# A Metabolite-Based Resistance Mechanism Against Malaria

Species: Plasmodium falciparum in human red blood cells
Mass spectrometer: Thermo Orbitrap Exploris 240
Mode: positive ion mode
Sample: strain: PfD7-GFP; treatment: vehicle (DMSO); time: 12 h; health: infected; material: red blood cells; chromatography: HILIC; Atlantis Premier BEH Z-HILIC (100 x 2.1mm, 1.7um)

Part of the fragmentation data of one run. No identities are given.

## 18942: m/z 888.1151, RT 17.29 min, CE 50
110.0708: 100; 120.0809: 39; 129.1023: 24; 415.5060: 19

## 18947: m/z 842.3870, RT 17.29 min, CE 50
654.3604: 100; 767.4246: 76

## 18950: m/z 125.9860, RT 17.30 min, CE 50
40.1502: 75; 40.1986: 76; 49.5974: 85; 65.8633: 72; 80.4211: 70; 94.4750: 100

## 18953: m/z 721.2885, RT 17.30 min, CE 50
424.3219: 91; 428.9231: 83; 675.4122: 100

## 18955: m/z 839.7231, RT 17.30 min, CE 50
110.0714: 100; 120.0806: 38; 129.1020: 23; 331.9099: 19

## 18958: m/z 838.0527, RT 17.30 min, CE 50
103.2784: 100; 107.4369: 76; 110.0716: 99; 220.6800: 93

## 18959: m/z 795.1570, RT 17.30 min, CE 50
100.6335: 78; 110.0710: 92; 228.4188: 100; 235.5001: 73

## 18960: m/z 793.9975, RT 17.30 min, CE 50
89.3583: 49; 131.4660: 53; 153.5417: 78; 160.7034: 62; 164.2824: 53; 228.4233: 100; 300.3465: 55; 357.6211: 53
569.2301: 59

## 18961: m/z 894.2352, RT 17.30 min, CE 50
654.3608: 100; 767.4376: 62; 772.4319: 58; 786.8998: 51; 791.3793: 62

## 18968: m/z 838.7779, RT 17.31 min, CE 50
98.8957: 28; 110.0713: 100; 120.0811: 32; 129.1024: 35; 146.8696: 28; 210.2375: 29; 466.6628: 28; 501.7054: 32

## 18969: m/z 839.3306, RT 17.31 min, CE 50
110.0708: 100; 120.0809: 41; 129.1030: 29; 396.3780: 20

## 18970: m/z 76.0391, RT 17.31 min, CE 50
76.0395: 100

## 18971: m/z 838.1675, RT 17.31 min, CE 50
110.0715: 100; 129.1027: 46; 194.4444: 55; 200.3671: 39

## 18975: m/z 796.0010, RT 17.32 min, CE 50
84.0808: 68; 86.0964: 28; 110.0711: 100; 120.0806: 41; 129.1025: 29

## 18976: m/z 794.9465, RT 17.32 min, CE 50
94.1551: 58; 110.0716: 100; 120.0813: 58; 220.3180: 55; 617.8726: 61

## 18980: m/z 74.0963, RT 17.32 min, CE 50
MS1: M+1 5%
46.0651: 11; 74.0964: 100

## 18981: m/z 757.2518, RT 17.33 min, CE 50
520.9462: 58; 533.7806: 57; 553.3035: 93; 619.9078: 69; 654.3657: 100

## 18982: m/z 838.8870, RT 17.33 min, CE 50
110.0714: 100; 120.0809: 76; 129.1022: 57; 214.1466: 27; 667.5204: 26; 732.2303: 30

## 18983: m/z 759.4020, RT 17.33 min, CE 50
759.2604: 89; 759.5094: 72; 915.8115: 100; 2746.3840: 68; 5474.9331: 77

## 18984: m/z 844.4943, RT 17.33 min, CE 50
494.6033: 76; 638.2952: 76; 655.3666: 64; 767.4398: 100

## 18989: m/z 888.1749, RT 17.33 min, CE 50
105.9430: 28; 110.0715: 100; 120.0802: 39; 129.1021: 46; 215.0706: 25; 353.3664: 25; 375.1855: 28

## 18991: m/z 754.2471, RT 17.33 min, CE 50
86.3037: 80; 98.3640: 90; 108.3098: 100

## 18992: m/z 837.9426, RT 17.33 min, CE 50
110.0708: 100; 129.1026: 53; 405.3519: 39; 591.1144: 49

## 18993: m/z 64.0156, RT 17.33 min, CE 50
41.6304: 100; 44.1565: 87

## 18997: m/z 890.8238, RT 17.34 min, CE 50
400.1610: 18; 466.2797: 18; 467.1903: 32; 524.2439: 29; 538.2233: 22; 553.3102: 45; 554.2984: 21; 637.3305: 26
654.3547: 100; 655.3613: 34; 656.3668: 19; 693.8907: 19; 708.3629: 18; 749.4388: 27; 767.4420: 98; 768.4497: 46
772.4287: 30; 795.4193: 21; 813.4291: 21; 820.4839: 27; 822.4109: 19; 829.4335: 18; 854.4792: 19; 866.5057: 36
867.5036: 19; 870.4747: 21

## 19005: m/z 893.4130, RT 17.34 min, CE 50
737.3745: 73; 749.4449: 78; 767.4497: 100

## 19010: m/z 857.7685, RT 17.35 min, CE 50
566.0231: 100

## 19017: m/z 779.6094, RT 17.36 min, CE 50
476.3906: 100

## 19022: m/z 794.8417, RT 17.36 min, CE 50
91.0420: 76; 137.1054: 81; 270.2242: 76; 457.3177: 87; 508.3041: 99; 787.6378: 100

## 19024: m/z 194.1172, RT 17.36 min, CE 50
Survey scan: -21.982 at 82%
58.0652: 20; 64.8952: 11; 107.0493: 20; 135.0439: 100; 194.1177: 53

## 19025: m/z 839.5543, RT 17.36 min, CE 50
94.3727: 32; 110.0712: 100; 120.0807: 51; 228.4257: 56; 590.3549: 33

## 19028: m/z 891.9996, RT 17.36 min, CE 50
405.3741: 74; 523.0295: 87; 654.3636: 91; 767.4470: 86; 776.1672: 100

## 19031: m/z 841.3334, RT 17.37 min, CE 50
405.2225: 20; 412.2221: 19; 467.1870: 31; 524.2469: 24; 538.2254: 22; 553.3110: 40; 637.3281: 33; 654.3592: 100
655.3596: 31; 656.3719: 30; 693.3755: 27; 696.3749: 17; 732.4109: 20; 749.4468: 17; 756.4203: 17; 767.4406: 66
768.4335: 24; 772.4181: 24; 772.9291: 23; 773.4307: 22; 791.4329: 17; 795.4201: 18; 820.4822: 35

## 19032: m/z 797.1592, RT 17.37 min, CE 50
404.7284: 33; 425.2154: 32; 466.2827: 40; 467.1853: 33; 553.3077: 37; 578.3224: 39; 601.3221: 40; 611.3121: 36
635.3494: 40; 637.3190: 48; 654.3591: 99; 655.3591: 48; 693.3970: 36; 708.3655: 30; 749.4412: 53; 767.4423: 100
772.4132: 32; 795.4195: 43

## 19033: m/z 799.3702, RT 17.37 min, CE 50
467.1848: 86; 693.3508: 100; 708.3903: 81; 718.1924: 86

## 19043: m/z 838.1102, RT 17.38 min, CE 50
110.0715: 88; 480.1277: 77; 606.5454: 83; 680.1805: 100

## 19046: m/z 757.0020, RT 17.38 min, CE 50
456.9611: 82; 596.6015: 85; 612.3823: 85; 654.3656: 100; 720.6252: 86

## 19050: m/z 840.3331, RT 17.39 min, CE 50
457.0010: 84; 486.4902: 79; 539.1628: 82; 570.3063: 90; 772.4091: 96; 835.4799: 100

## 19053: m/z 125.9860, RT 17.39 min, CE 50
53.0219: 48; 84.9600: 84; 108.0445: 100

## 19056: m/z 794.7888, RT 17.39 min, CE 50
86.3385: 81; 86.5176: 100; 129.1027: 83; 132.0594: 85; 357.8601: 91; 392.5207: 89
